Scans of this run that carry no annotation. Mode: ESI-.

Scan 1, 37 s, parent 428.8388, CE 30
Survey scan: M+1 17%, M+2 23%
mz,intensity
353.9991,28
341.9306,30
235.1037,29
183.9917,24
160.9324,24
116.9294,100
78.1082,29
76.9168,23

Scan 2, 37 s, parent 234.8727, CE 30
mz,intensity
234.8724,100
76.9362,9

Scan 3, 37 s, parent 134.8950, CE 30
mz,intensity
134.8952,100
117.5600,5
113.4859,5
59.8469,5
59.1241,6
52.3459,6
49.8255,7
44.0737,6

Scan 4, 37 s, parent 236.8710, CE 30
mz,intensity
236.8712,100
165.8103,13
104.0121,12
92.3595,12
58.2542,12
54.7991,12
54.5522,13

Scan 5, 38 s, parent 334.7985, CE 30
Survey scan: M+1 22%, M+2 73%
mz,intensity
334.7996,100
316.7903,31
208.1249,31
141.8622,22

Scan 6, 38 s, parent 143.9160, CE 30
mz,intensity
143.9163,29
100.9267,2
99.9261,100
99.0456,3
85.0298,3

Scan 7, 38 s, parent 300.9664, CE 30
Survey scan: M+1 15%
mz,intensity
300.9670,100
229.8992,42
214.9656,61
100.9344,66

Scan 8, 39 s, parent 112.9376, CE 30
mz,intensity
112.9377,100
95.9526,2
79.9577,2
68.9960,2
44.9983,4

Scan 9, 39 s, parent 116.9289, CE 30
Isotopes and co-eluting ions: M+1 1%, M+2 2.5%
mz,intensity
116.9290,100
99.9262,2
99.0089,1
73.0298,5

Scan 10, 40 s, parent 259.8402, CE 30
mz,intensity
259.8409,7
179.8831,100
116.9296,6
113.9045,4

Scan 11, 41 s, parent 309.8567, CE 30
mz,intensity
238.8708,33
237.8719,100
237.8409,4
236.8712,29

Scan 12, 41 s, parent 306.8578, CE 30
mz,intensity
234.8719,100
171.1748,12
88.4567,11
80.5051,13
62.3410,12

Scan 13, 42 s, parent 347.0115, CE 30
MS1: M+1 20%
mz,intensity
195.2683,91
118.3102,84
93.6125,89
71.7199,100

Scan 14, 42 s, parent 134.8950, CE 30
mz,intensity
134.8951,100
117.0189,1
89.0252,1
75.0091,8
46.9694,1

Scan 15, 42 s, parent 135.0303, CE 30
mz,intensity
135.0307,100
75.0091,91

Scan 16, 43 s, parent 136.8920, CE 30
mz,intensity
136.8922,100
99.9258,1

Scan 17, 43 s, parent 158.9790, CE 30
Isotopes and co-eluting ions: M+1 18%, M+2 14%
mz,intensity
144.0369,27
130.9844,100
125.7412,32
104.4347,25
70.4889,34
68.6162,32
41.7557,28

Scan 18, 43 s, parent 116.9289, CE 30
mz,intensity
116.9289,100
74.0253,16
73.0299,10

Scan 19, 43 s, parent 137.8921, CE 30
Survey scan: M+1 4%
mz,intensity
137.8921,100
99.9264,3
65.0017,3

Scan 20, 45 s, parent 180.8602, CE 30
mz,intensity
180.8601,100
157.8528,19
156.8381,20
138.1551,18

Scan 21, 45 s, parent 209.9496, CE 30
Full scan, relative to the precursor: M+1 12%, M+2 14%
mz,intensity
209.9495,68
61.9886,100

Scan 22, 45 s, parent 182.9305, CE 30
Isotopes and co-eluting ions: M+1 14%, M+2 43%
mz,intensity
182.9312,89
138.5082,32
108.6041,30
104.6282,28
101.9091,34
72.1097,33
61.9888,100
55.6023,29

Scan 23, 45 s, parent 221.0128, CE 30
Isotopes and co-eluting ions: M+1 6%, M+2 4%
mz,intensity
221.0132,100
174.8809,13
148.9912,41
61.9887,10
57.0595,7
50.9305,6

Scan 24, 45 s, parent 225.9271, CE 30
mz,intensity
225.9270,43
196.8603,2
98.0107,2
80.0597,2
61.9885,100

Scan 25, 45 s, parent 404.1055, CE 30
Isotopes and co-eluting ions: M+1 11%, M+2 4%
mz,intensity
61.9886,100

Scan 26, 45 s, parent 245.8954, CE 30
mz,intensity
245.8956,19
199.9023,58
198.9049,8
152.9119,3
61.9886,100

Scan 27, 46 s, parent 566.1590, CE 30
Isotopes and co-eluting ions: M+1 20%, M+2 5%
mz,intensity
61.9885,100

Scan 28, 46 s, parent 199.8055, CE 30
mz,intensity
199.8063,100
164.8370,61
162.8402,73
78.0989,18
61.9888,52

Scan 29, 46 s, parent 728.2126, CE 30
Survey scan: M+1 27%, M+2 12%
mz,intensity
217.1101,100
84.2624,87
77.7387,96

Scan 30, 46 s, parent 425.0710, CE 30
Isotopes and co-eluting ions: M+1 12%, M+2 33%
mz,intensity
82.9544,100

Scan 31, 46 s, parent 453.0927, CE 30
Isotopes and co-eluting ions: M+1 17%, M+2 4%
mz,intensity
110.9761,100

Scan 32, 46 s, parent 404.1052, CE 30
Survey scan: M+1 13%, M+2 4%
mz,intensity
381.4303,2
180.8939,2
134.9193,2
63.9930,8
62.9859,2
61.9886,100

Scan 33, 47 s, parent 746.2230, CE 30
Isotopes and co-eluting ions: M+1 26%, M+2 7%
mz,intensity
660.6193,83
412.2680,87
233.5533,92
138.8440,88
123.4633,100
90.6311,85
81.5614,84

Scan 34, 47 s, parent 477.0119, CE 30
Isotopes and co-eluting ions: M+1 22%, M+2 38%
mz,intensity
357.8061,56
134.8950,100
96.3285,47
94.6195,48
88.6769,50
53.7917,47

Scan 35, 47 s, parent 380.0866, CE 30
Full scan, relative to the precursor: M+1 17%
mz,intensity
338.2688,93
95.8614,94
76.7211,86
66.4600,98
56.5165,100
55.6669,80

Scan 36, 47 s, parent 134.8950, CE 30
mz,intensity
134.9390,1
134.9222,1
134.9167,1
134.8952,100
134.8683,1
134.8596,1

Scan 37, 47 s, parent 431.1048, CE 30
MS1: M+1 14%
mz,intensity
189.6534,12
92.6725,13
89.0246,63
88.9884,100
78.7290,12
77.7183,12
62.5406,12
57.8881,12

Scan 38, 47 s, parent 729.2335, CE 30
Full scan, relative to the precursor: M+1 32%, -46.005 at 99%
mz,intensity
691.6540,28
341.1113,100
95.6037,30

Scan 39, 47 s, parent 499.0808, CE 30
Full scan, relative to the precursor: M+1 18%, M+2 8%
mz,intensity
196.6143,15
156.9641,100
53.8116,14

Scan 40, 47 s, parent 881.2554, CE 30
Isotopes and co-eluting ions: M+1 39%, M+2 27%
mz,intensity
330.8883,100
95.4933,85

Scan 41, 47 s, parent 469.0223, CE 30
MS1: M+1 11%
mz,intensity
128.0360,3
126.9054,100

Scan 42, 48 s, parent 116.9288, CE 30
mz,intensity
116.9290,100
82.9514,3
73.0300,9

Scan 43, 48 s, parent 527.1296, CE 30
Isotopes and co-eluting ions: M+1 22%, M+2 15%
mz,intensity
389.0502,12
335.4171,10
235.0216,9
185.0131,100
76.0623,9

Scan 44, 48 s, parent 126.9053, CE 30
mz,intensity
126.9055,100
73.8842,5
47.2560,5
43.1545,5
41.9986,6

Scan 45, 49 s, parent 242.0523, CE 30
mz,intensity
162.6771,88
127.4429,88
116.3676,81
105.8012,100
62.8710,78
61.5537,83

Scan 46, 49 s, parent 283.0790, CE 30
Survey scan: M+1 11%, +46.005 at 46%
mz,intensity
101.0948,4
61.9886,100

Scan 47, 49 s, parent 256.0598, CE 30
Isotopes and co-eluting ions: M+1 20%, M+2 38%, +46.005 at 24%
mz,intensity
82.5787,90
58.0090,100
54.7905,95

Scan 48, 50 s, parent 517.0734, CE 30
mz,intensity
343.0913,12
328.8146,10
298.7394,9
286.2054,10
174.0496,73
173.0461,100
129.0559,15

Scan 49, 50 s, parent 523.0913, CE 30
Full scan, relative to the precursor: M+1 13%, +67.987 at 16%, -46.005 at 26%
mz,intensity
283.8652,12
215.7227,12
152.9768,13
112.9860,100
111.6182,11
84.5204,10
77.7986,11
56.6278,13

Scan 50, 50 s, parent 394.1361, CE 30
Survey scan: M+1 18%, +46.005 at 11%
mz,intensity
337.6575,100
128.2962,91
62.6595,89
50.7123,93

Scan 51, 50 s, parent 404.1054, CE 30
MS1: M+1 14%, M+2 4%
mz,intensity
61.9886,100

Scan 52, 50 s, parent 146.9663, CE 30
mz,intensity
118.9666,12
108.0558,7
61.9886,100
46.0004,7
44.9989,8

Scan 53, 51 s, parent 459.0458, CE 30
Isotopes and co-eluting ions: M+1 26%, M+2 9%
mz,intensity
444.7802,84
433.8793,88
339.3783,85
288.2878,87
285.3443,100
116.9292,95

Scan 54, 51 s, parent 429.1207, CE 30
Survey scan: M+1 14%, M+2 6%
mz,intensity
403.8856,84
295.8236,76
137.3821,93
99.7924,100
84.4929,89
52.8406,81

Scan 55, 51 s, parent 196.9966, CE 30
mz,intensity
196.9969,2
87.0037,100
86.0074,8

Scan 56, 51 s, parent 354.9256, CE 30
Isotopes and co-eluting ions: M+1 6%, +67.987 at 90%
mz,intensity
279.4618,14
218.9507,100
159.5249,13
112.9862,37
79.5795,15

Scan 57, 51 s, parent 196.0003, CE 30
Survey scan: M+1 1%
mz,intensity
196.0002,3
87.0037,100
86.0074,52

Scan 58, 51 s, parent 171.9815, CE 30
mz,intensity
111.0823,10
87.9561,11
87.0037,100
86.0077,10
59.9412,9

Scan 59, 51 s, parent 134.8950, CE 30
mz,intensity
134.8952,100
48.9216,8

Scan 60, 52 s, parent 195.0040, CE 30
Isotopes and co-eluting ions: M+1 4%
mz,intensity
87.0037,52
86.0074,100

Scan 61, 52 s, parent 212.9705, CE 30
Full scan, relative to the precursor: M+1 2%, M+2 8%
mz,intensity
174.2140,2
101.9942,2
87.0037,100
86.0072,11

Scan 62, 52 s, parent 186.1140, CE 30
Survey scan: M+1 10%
mz,intensity
186.1141,100
142.1241,6
125.0976,71

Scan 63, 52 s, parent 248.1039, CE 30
mz,intensity
211.8630,4
180.0677,9
173.0831,6
112.9859,24
111.0819,5
87.0037,100
86.0076,10
68.9014,4

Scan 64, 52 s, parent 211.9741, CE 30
mz,intensity
190.4718,4
159.4680,4
87.0037,100
86.0074,48
71.5692,4
50.9991,3
50.4488,3

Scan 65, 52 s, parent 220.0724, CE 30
mz,intensity
179.4689,35
162.5924,36
113.5409,41
87.0038,100
53.0898,35
51.5159,40

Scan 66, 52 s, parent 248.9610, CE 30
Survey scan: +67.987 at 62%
mz,intensity
112.9862,78
87.0039,100
71.9789,21

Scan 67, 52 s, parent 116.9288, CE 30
mz,intensity
116.9290,100
73.0299,9
69.3667,5
44.7829,6

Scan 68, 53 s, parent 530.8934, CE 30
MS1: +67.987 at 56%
mz,intensity
286.9383,89
258.9421,73
218.9509,100
111.6023,41
67.4881,47

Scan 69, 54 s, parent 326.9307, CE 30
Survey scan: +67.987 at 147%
mz,intensity
229.7054,25
190.9557,100
74.6823,23
74.6646,28
69.8556,23

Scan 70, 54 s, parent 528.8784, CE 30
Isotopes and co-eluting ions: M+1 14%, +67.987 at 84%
mz,intensity
324.9163,100
256.9284,42
143.5298,23

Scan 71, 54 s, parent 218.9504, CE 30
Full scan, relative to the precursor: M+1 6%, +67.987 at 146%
mz,intensity
133.4230,20
112.9857,100
101.1987,19
51.5598,17

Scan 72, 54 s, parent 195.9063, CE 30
mz,intensity
195.9063,61
192.1291,9
177.8961,33
176.8957,100
174.8202,11
114.8706,10
87.0037,62
86.0076,46
57.0379,9
52.9930,9

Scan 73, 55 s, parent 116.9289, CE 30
mz,intensity
116.9290,100
99.9257,3
86.6761,2
73.0299,3

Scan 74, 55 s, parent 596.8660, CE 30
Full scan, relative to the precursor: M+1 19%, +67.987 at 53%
mz,intensity
324.9161,100
300.5117,31
217.4100,34
203.2816,34
194.4746,32
66.4456,25

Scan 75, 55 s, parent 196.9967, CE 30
mz,intensity
178.8939,21
165.0180,4
134.8584,4
87.0038,100
86.0077,8
78.0880,3
51.0675,3

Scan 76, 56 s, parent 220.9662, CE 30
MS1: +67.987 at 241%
mz,intensity
192.2377,83
81.1550,98
80.8542,98
63.6453,100

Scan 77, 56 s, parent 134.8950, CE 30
mz,intensity
134.8950,100
105.8490,8
47.9100,9

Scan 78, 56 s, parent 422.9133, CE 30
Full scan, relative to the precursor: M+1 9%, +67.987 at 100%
mz,intensity
311.9967,2
286.9390,15
218.9505,100
141.9260,3
125.8282,2
112.9862,9

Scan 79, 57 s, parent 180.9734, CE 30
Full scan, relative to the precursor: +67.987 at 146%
mz,intensity
106.8060,78
102.9567,76
72.6468,76
64.7079,85
54.0610,79
49.5218,84
44.9985,100

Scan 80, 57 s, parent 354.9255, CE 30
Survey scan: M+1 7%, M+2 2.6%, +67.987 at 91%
mz,intensity
218.9505,100
218.9280,2
218.9231,4
210.9745,2
112.9860,31

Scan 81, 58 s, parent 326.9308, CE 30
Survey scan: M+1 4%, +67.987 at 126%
mz,intensity
293.4830,25
190.9550,100
169.3697,21
140.7207,22
127.4187,19
109.9058,22
72.0485,24
64.2391,21
55.7521,20

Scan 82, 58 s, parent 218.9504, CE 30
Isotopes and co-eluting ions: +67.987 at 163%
mz,intensity
193.6110,34
189.8004,35
149.8910,36
124.6596,38
112.9863,100
94.6961,37
92.3660,35
58.8589,39
57.1116,36
53.2129,32

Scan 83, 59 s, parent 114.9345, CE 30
mz,intensity
114.9345,100
90.4803,13
62.5176,15
62.0566,13
48.6627,13
48.3843,13
46.7322,14

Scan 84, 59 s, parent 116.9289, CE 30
mz,intensity
116.9290,100
99.9261,2
73.0298,2

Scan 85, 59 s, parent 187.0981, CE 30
mz,intensity
187.0957,51
148.9026,60
125.0978,100
51.0145,55

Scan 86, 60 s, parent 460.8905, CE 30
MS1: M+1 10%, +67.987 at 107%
mz,intensity
433.1239,99
324.9145,100

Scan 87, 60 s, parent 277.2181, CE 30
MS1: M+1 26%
mz,intensity
277.2185,100
196.2578,34
120.3591,35
82.2553,32
71.5859,30
60.9685,33

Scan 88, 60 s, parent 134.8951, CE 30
mz,intensity
134.8952,100
118.8822,6
96.8790,6
61.9662,6

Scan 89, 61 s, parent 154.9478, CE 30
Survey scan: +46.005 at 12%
mz,intensity
154.9479,100
111.0211,38
47.9018,29

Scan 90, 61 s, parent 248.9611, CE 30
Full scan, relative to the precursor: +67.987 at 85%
mz,intensity
112.9858,100
110.8757,12
99.7588,9
72.3011,11
69.0551,10
55.4243,9

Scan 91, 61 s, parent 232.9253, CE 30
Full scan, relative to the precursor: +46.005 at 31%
mz,intensity
232.9256,100
214.9143,49
125.9012,31
55.9588,31

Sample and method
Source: Chryseobacterium timonianum
Instrument: Thermo Orbitrap Exploris 120
Study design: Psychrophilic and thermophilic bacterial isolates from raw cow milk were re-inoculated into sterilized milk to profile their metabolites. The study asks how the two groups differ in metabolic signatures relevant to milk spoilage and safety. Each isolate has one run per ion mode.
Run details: treatment: psychrophilic isolate inoculated, 6.5 C for 10 days; method: negative ion mode; group: psychrophile; strain: isolate C5; material: sterilized milk culture
Dataset: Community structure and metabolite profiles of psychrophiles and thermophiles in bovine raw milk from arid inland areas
